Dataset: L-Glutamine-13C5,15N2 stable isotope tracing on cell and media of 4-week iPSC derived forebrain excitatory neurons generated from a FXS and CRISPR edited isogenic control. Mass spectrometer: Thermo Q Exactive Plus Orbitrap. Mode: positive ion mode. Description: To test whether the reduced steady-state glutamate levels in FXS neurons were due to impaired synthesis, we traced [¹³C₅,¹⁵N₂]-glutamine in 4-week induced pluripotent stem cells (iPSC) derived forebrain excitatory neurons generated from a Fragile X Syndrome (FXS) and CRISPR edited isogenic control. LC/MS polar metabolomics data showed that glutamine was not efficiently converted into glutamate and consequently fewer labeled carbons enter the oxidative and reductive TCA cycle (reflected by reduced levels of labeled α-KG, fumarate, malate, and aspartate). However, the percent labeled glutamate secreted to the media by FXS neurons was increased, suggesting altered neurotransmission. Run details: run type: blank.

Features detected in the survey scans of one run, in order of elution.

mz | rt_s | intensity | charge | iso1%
192.077 | 55 | 3.4e4 | - | -
177.033 | 55 | 3.3e4 | - | -
181.108 | 55 | 3.1e4 | - | -
194.154 | 55 | 3.0e4 | - | -
173.137 | 55 | 3.0e4 | - | -
337.296 | 57 | 7.8e4 | - | -
232.118 | 57 | 4.3e4 | - | -
231.134 | 57 | 4.2e4 | - | -
211.144 | 57 | 3.8e4 | - | -
380.337 | 57 | 3.7e4 | - | -
190.134 | 57 | 3.4e4 | - | -
200.201 | 58 | 4.1e4 | - | -
242.284 | 58 | 3.9e4 | - | -
272.258 | 58 | 3.7e4 | - | -
232.040 | 58 | 3.6e4 | - | -
179.082 | 58 | 3.5e4 | - | -
290.269 | 61 | 4.6e4 | - | -
206.154 | 61 | 4.6e4 | - | -
232.181 | 61 | 4.1e4 | - | -
261.110 | 61 | 4.0e4 | - | -
88.073 | 63 | 3.6e4 | - | -
265.154 | 63 | 3.5e4 | - | -
332.279 | 63 | 3.2e4 | - | -
175.144 | 63 | 3.1e4 | - | -
97.065 | 66 | 3.3e4 | - | -
702.212 | 66 | 3.0e4 | - | -
119.061 | 67 | 4.2e4 | - | -
81.070 | 67 | 3.7e4 | - | -
89.060 | 67 | 3.4e4 | - | -
336.311 | 67 | 3.1e4 | - | -
87.100 | 67 | 3.1e4 | - | -
256.263 | 69 | 4.5e4 | - | -
392.287 | 69 | 3.6e4 | - | -
156.991 | 69 | 3.6e4 | - | -
107.086 | 69 | 3.5e4 | - | -
203.184 | 69 | 3.2e4 | - | -
234.149 | 70 | 5.0e4 | - | -
175.098 | 70 | 4.8e4 | - | -
172.146 | 70 | 3.9e4 | - | -
262.144 | 70 | 3.7e4 | - | -
229.118 | 71 | 4.3e4 | - | -
285.334 | 71 | 4.0e4 | - | -
167.107 | 71 | 3.8e4 | - | -
252.025 | 71 | 3.7e4 | - | -
193.108 | 71 | 3.0e4 | - | -
199.217 | 73 | 2.2e5 | 1 | 17
312.362 | 73 | 3.8e4 | - | -
283.165 | 73 | 3.7e4 | - | -
175.108 | 73 | 3.5e4 | - | -
285.124 | 73 | 3.4e4 | - | -
222.149 | 73 | 3.3e4 | - | -
182.190 | 74 | 1.2e5 | - | -
280.162 | 74 | 4.5e4 | - | -
265.166 | 74 | 3.5e4 | - | -
210.149 | 76 | 3.6e4 | - | -
181.134 | 76 | 3.5e4 | - | -
184.097 | 77 | 4.0e4 | - | -
132.081 | 77 | 3.6e4 | - | -
377.229 | 77 | 3.0e4 | - | -
212.128 | 79 | 3.8e4 | - | -
278.211 | 80 | 3.3e4 | - | -
277.180 | 80 | 3.2e4 | - | -
339.312 | 82 | 2.1e5 | - | -
103.131 | 82 | 3.9e4 | - | -
207.124 | 82 | 3.9e4 | - | -
123.081 | 82 | 3.6e4 | - | -
848.768 | 83 | 4.1e4 | - | -
172.181 | 83 | 3.7e4 | - | -
822.752 | 83 | 3.2e4 | - | -
209.154 | 85 | 4.1e4 | - | -
151.112 | 85 | 3.3e4 | - | -
205.086 | 86 | 4.5e4 | - | -
164.093 | 86 | 4.1e4 | - | -
196.097 | 86 | 3.6e4 | - | -
280.263 | 86 | 3.4e4 | - | -
270.315 | 88 | 3.9e4 | - | -
340.315 | 88 | 3.9e4 | - | -
214.253 | 88 | 3.5e4 | - | -
107.071 | 88 | 3.1e4 | - | -
847.291 | 88 | 3.1e4 | - | -
198.080 | 89 | 5.7e4 | - | -
165.139 | 89 | 3.9e4 | - | -
181.108 | 89 | 3.5e4 | - | -
147.085 | 90 | 4.2e4 | - | -
122.060 | 90 | 4.0e4 | - | -
186.149 | 90 | 3.8e4 | - | -
291.243 | 90 | 3.8e4 | - | -
108.064 | 90 | 3.5e4 | - | -
211.144 | 90 | 3.4e4 | - | -
146.060 | 90 | 3.4e4 | - | -
133.064 | 92 | 4.1e4 | - | -
193.097 | 92 | 3.4e4 | - | -
154.072 | 92 | 3.4e4 | - | -
850.783 | 92 | 3.4e4 | - | -
194.129 | 93 | 4.3e4 | - | -
194.154 | 93 | 3.7e4 | - | -
84.064 | 93 | 3.7e4 | - | -
212.184 | 93 | 3.5e4 | - | -
95.024 | 93 | 3.3e4 | - | -
204.087 | 93 | 3.2e4 | - | -
200.201 | 95 | 3.9e4 | - | -
161.092 | 96 | 5.6e4 | - | -
151.123 | 96 | 4.0e4 | - | -
286.237 | 96 | 3.6e4 | - | -
106.065 | 96 | 3.3e4 | - | -
376.306 | 96 | 3.3e4 | - | -
196.108 | 96 | 3.2e4 | - | -
144.982 | 98 | 6.4e5 | - | -
107.061 | 98 | 5.8e5 | - | -
146.980 | 98 | 3.0e5 | - | -
73.077 | 98 | 2.3e5 | - | -
223.169 | 98 | 5.2e4 | - | -
150.103 | 98 | 4.3e4 | - | -
212.105 | 98 | 3.9e4 | - | -
200.165 | 98 | 3.8e4 | - | -
280.121 | 98 | 3.7e4 | - | -
195.088 | 98 | 3.6e4 | - | -
120.102 | 98 | 3.5e4 | - | -
191.093 | 98 | 3.4e4 | - | -
208.133 | 99 | 4.6e4 | - | -
122.097 | 99 | 4.6e4 | - | -
138.103 | 99 | 4.1e4 | - | -
105.070 | 99 | 4.1e4 | - | -
252.025 | 99 | 3.9e4 | - | -
124.112 | 99 | 3.8e4 | - | -
772.272 | 99 | 3.7e4 | - | -
319.284 | 99 | 3.3e4 | - | -
212.106 | 102 | 4.2e4 | - | -
392.287 | 102 | 3.8e4 | - | -
145.986 | 102 | 3.6e4 | - | -
382.877 | 102 | 3.6e4 | - | -
228.145 | 102 | 3.5e4 | - | -
232.181 | 102 | 3.5e4 | - | -
123.081 | 102 | 3.4e4 | - | -
242.284 | 102 | 3.3e4 | - | -
438.378 | 102 | 3.2e4 | - | -
185.201 | 104 | 1.2e5 | - | -
176.092 | 104 | 4.2e4 | - | -
245.150 | 104 | 3.8e4 | - | -
98.985 | 104 | 3.4e4 | - | -
193.097 | 104 | 3.2e4 | - | -
280.162 | 105 | 4.7e4 | - | -
210.149 | 105 | 3.9e4 | - | -
265.154 | 105 | 3.6e4 | - | -
101.035 | 105 | 3.3e4 | - | -
336.311 | 105 | 3.1e4 | - | -
296.051 | 106 | 4.5e4 | - | -
244.933 | 106 | 4.3e4 | - | -
96.064 | 106 | 3.9e4 | - | -
178.098 | 106 | 3.5e4 | - | -
256.059 | 106 | 3.4e4 | - | -
175.108 | 106 | 3.2e4 | - | -
211.180 | 108 | 2.4e5 | - | -
237.164 | 108 | 4.8e4 | - | -
846.291 | 108 | 3.4e4 | - | -
332.279 | 109 | 3.5e4 | - | -
168.946 | 111 | 5.1e4 | - | -
129.074 | 111 | 3.8e4 | - | -
171.077 | 111 | 3.8e4 | - | -
153.077 | 111 | 3.2e4 | - | -
150.027 | 112 | 4.4e4 | - | -
299.062 | 115 | 1.5e5 | - | -
539.145 | 115 | 7.9e4 | - | -
212.091 | 115 | 7.6e4 | - | -
445.120 | 117 | 9.4e5 | 1 | 37
297.082 | 117 | 6.4e5 | - | -
355.070 | 117 | 4.9e5 | 1 | 27
686.179 | 117 | 3.8e5 | 1 | 64
322.077 | 117 | 3.8e5 | 1 | 21
480.157 | 117 | 3.4e5 | 1 | 39
612.163 | 117 | 3.2e5 | 1 | 52
760.198 | 117 | 3.1e5 | 1 | 71
248.059 | 117 | 3.1e5 | - | -
114.074 | 117 | 2.7e5 | - | -
998.288 | 117 | 2.5e5 | 1 | 63
835.219 | 117 | 1.9e5 | 1 | 76
834.218 | 117 | 1.9e5 | - | -
308.026 | 117 | 1.8e5 | - | -
466.175 | 117 | 1.7e5 | - | -
281.050 | 117 | 1.7e5 | - | -
382.044 | 117 | 1.6e5 | - | -
429.088 | 117 | 1.5e5 | 1 | 43
149.045 | 117 | 1.4e5 | - | -
78.023 | 117 | 1.2e5 | - | -
224.063 | 117 | 1.2e5 | - | -
225.060 | 117 | 1.2e5 | - | -
86.248 | 117 | 1.1e5 | - | -
298.082 | 117 | 1.1e5 | - | -
537.149 | 117 | 9.3e4 | - | -
225.043 | 117 | 9.1e4 | - | -
264.090 | 117 | 8.4e4 | - | -
94.472 | 117 | 7.3e4 | - | -
593.158 | 117 | 7.2e4 | - | -
94.583 | 117 | 4.2e4 | - | -
463.131 | 118 | 6.5e5 | 1 | 35
190.071 | 118 | 3.1e5 | - | -
519.139 | 118 | 2.4e5 | 1 | 55
474.233 | 118 | 1.1e5 | - | -
449.149 | 118 | 9.1e4 | - | -
299.079 | 118 | 8.2e4 | - | -
103.131 | 118 | 3.9e4 | - | -
409.179 | 120 | 1.5e5 | - | -
171.138 | 120 | 5.2e4 | - | -
416.228 | 121 | 3.5e5 | 1 | 20
421.317 | 121 | 2.6e5 | - | -
318.191 | 121 | 2.6e5 | - | -
908.237 | 121 | 1.2e5 | 1 | 90
76.022 | 121 | 8.9e4 | - | -
188.092 | 121 | 8.1e4 | - | -
113.060 | 122 | 4.4e5 | - | -
449.348 | 122 | 1.8e5 | - | -
688.200 | 122 | 1.3e5 | - | -
301.165 | 122 | 1.1e5 | - | -
96.794 | 122 | 7.3e4 | - | -
413.176 | 124 | 6.7e5 | 1 | 32
118.065 | 124 | 6.7e5 | - | -
508.180 | 124 | 6.1e5 | 1 | 25
430.202 | 124 | 5.9e5 | 1 | 31
281.102 | 124 | 5.1e5 | - | -
369.169 | 124 | 4.9e5 | 1 | 25
119.049 | 124 | 2.0e5 | - | -
425.135 | 124 | 1.9e5 | - | -
412.180 | 124 | 1.9e5 | - | -
429.206 | 124 | 1.9e5 | - | -
446.217 | 124 | 1.8e5 | - | -
507.184 | 124 | 1.5e5 | - | -
129.055 | 124 | 1.3e5 | - | -
486.285 | 124 | 1.2e5 | - | -
162.091 | 124 | 1.1e5 | - | -
93.070 | 124 | 1.1e5 | - | -
236.164 | 124 | 1.1e5 | - | -
311.185 | 124 | 7.3e4 | - | -
760.222 | 125 | 4.3e5 | 1 | 65
445.233 | 125 | 2.8e5 | 1 | 40
474.249 | 125 | 2.6e5 | 1 | 29
460.269 | 125 | 2.6e5 | - | -
147.065 | 125 | 2.6e5 | - | -
458.234 | 125 | 2.5e5 | - | -
411.095 | 125 | 2.2e5 | - | -
195.138 | 125 | 1.9e5 | - | -
536.209 | 125 | 1.5e5 | - | -
83.050 | 125 | 1.0e5 | - | -
132.081 | 125 | 1.0e5 | - | -
263.091 | 125 | 9.1e4 | - | -
149.096 | 125 | 8.1e4 | - | -
209.154 | 125 | 7.9e4 | - | -
258.170 | 125 | 7.8e4 | - | -
316.212 | 127 | 5.0e5 | 1 | 20
405.088 | 127 | 5.0e5 | - | -
91.055 | 127 | 4.5e5 | - | -
91.782 | 127 | 2.6e5 | - | -
183.078 | 127 | 2.2e5 | - | -
401.159 | 127 | 1.9e5 | - | -
409.162 | 127 | 1.8e5 | - | -
418.185 | 127 | 1.5e5 | - | -
220.043 | 127 | 1.4e5 | - | -
239.128 | 127 | 1.3e5 | - | -
274.165 | 127 | 1.3e5 | - | -
153.091 | 127 | 1.2e5 | - | -
320.207 | 127 | 1.1e5 | - | -
111.044 | 127 | 1.0e5 | - | -
290.196 | 127 | 9.8e4 | - | -
103.055 | 127 | 8.5e4 | - | -
249.112 | 127 | 8.4e4 | - | -
284.207 | 128 | 5.3e5 | - | -
470.143 | 128 | 4.0e5 | 1 | 22
255.159 | 128 | 3.9e5 | - | -
687.203 | 128 | 3.1e5 | - | -
300.217 | 128 | 2.2e5 | - | -
217.064 | 128 | 1.8e5 | - | -
272.185 | 128 | 1.6e5 | - | -
167.107 | 128 | 1.4e5 | - | -
425.157 | 128 | 1.2e5 | - | -
137.096 | 128 | 1.1e5 | - | -
244.154 | 128 | 1.1e5 | - | -
151.112 | 128 | 8.1e4 | - | -
223.169 | 128 | 7.5e4 | - | -
348.238 | 128 | 6.4e4 | - | -
759.222 | 130 | 6.3e5 | - | -
448.233 | 130 | 5.5e5 | 1 | 30
211.133 | 130 | 1.8e5 | - | -
208.097 | 130 | 1.8e5 | - | -
111.081 | 130 | 1.7e5 | - | -
123.117 | 130 | 1.6e5 | - | -
103.076 | 130 | 1.3e5 | - | -
193.122 | 130 | 1.2e5 | - | -
109.065 | 130 | 1.1e5 | - | -
165.091 | 130 | 9.4e4 | - | -
222.149 | 130 | 7.9e4 | - | -
346.222 | 130 | 7.9e4 | - | -
209.117 | 130 | 7.3e4 | - | -
403.175 | 131 | 6.1e5 | 1 | 30
420.201 | 131 | 5.5e5 | 1 | 25
223.154 | 131 | 3.8e5 | - | -
430.301 | 131 | 2.4e5 | - | -
95.086 | 131 | 1.7e5 | - | -
125.096 | 131 | 1.5e5 | - | -
121.101 | 131 | 1.3e5 | - | -
395.043 | 131 | 1.0e5 | - | -
309.227 | 131 | 9.8e4 | - | -
139.075 | 131 | 9.5e4 | - | -
207.138 | 131 | 7.7e4 | - | -
398.114 | 133 | 1.0e6 | 1 | 16
307.111 | 133 | 9.8e5 | 1 | 22
758.221 | 133 | 8.0e5 | - | -
91.054 | 133 | 3.8e5 | - | -
833.241 | 133 | 3.6e5 | 1 | 75
713.168 | 133 | 2.9e5 | - | -
97.065 | 133 | 2.9e5 | - | -
386.275 | 133 | 2.6e5 | - | -
422.174 | 133 | 2.5e5 | - | -
505.211 | 133 | 2.0e5 | - | -
434.210 | 133 | 1.9e5 | - | -
101.060 | 133 | 1.6e5 | - | -
115.076 | 133 | 1.5e5 | - | -
192.102 | 133 | 1.5e5 | - | -
91.052 | 133 | 1.4e5 | - | -
735.149 | 133 | 1.4e5 | - | -
99.044 | 133 | 1.2e5 | - | -
161.039 | 133 | 1.2e5 | - | -
179.107 | 133 | 8.1e4 | - | -
229.144 | 133 | 7.2e4 | - | -
214.099 | 133 | 6.8e4 | - | -
981.276 | 133 | 6.2e4 | - | -
123.081 | 134 | 5.5e5 | - | -
379.069 | 134 | 5.4e5 | 1 | 22
438.169 | 134 | 5.2e5 | 1 | 24
189.069 | 134 | 5.1e5 | - | -
161.042 | 134 | 4.8e5 | - | -
142.032 | 134 | 4.5e5 | - | -
160.036 | 134 | 4.2e5 | - | -
416.285 | 134 | 2.7e5 | - | -
214.144 | 134 | 2.3e5 | - | -
445.185 | 134 | 1.6e5 | - | -
198.053 | 134 | 1.5e5 | - | -
87.027 | 134 | 1.4e5 | - | -
169.086 | 134 | 1.3e5 | - | -
83.776 | 134 | 1.2e5 | - | -
460.311 | 134 | 1.2e5 | - | -
762.220 | 134 | 1.1e5 | - | -
190.126 | 134 | 1.1e5 | - | -
246.170 | 134 | 1.1e5 | - | -
408.195 | 134 | 1.0e5 | - | -
909.255 | 134 | 9.7e4 | - | -
364.233 | 134 | 9.0e4 | - | -
133.101 | 134 | 9.0e4 | - | -
230.248 | 134 | 7.5e4 | - | -
141.091 | 134 | 7.2e4 | - | -
87.045 | 134 | 6.7e4 | - | -
590.158 | 134 | 6.2e4 | - | -
372.259 | 135 | 5.1e5 | 1 | 16
366.148 | 135 | 1.7e5 | - | -
490.243 | 135 | 1.7e5 | - | -
907.259 | 135 | 1.6e5 | - | -
336.201 | 135 | 1.2e5 | - | -
150.091 | 135 | 1.1e5 | - | -
83.086 | 135 | 1.1e5 | - | -
107.086 | 135 | 9.0e4 | - | -
306.191 | 135 | 8.9e4 | - | -
360.201 | 137 | 8.2e5 | 1 | 22
832.240 | 137 | 3.8e5 | - | -
186.112 | 137 | 2.6e5 | - | -
144.102 | 137 | 2.1e5 | - | -
353.048 | 137 | 1.8e5 | - | -
352.233 | 137 | 1.6e5 | - | -
155.107 | 137 | 1.2e5 | - | -
272.258 | 137 | 1.1e5 | - | -
139.112 | 137 | 8.6e4 | - | -
355.232 | 137 | 7.4e4 | - | -
288.289 | 137 | 7.1e4 | - | -
351.101 | 137 | 7.0e4 | - | -
274.201 | 137 | 6.8e4 | - | -
286.165 | 137 | 6.0e4 | - | -
402.269 | 138 | 2.2e5 | - | -
328.233 | 138 | 2.0e5 | - | -
331.108 | 138 | 2.0e5 | - | -
311.206 | 138 | 1.7e5 | - | -
183.102 | 138 | 1.1e5 | - | -
358.243 | 140 | 3.2e5 | - | -
273.091 | 140 | 2.9e5 | - | -
432.280 | 140 | 2.4e5 | - | -
209.138 | 140 | 2.1e5 | - | -
289.248 | 140 | 2.1e5 | - | -
198.185 | 140 | 1.6e5 | - | -
476.306 | 140 | 1.2e5 | - | -
418.246 | 140 | 1.2e5 | - | -
208.170 | 140 | 7.4e4 | - | -
186.149 | 140 | 6.3e4 | - | -
532.439 | 140 | 5.7e4 | - | -
137.065 | 140 | 5.3e4 | - | -
314.217 | 141 | 2.6e5 | - | -
297.191 | 141 | 2.0e5 | - | -
190.090 | 141 | 2.0e5 | - | -
266.172 | 141 | 1.6e5 | - | -
144.927 | 141 | 1.0e5 | - | -
180.175 | 141 | 8.2e4 | - | -
122.097 | 141 | 8.0e4 | - | -
343.295 | 141 | 7.5e4 | - | -
245.101 | 141 | 5.2e4 | - | -
462.212 | 143 | 7.8e5 | 1 | 22
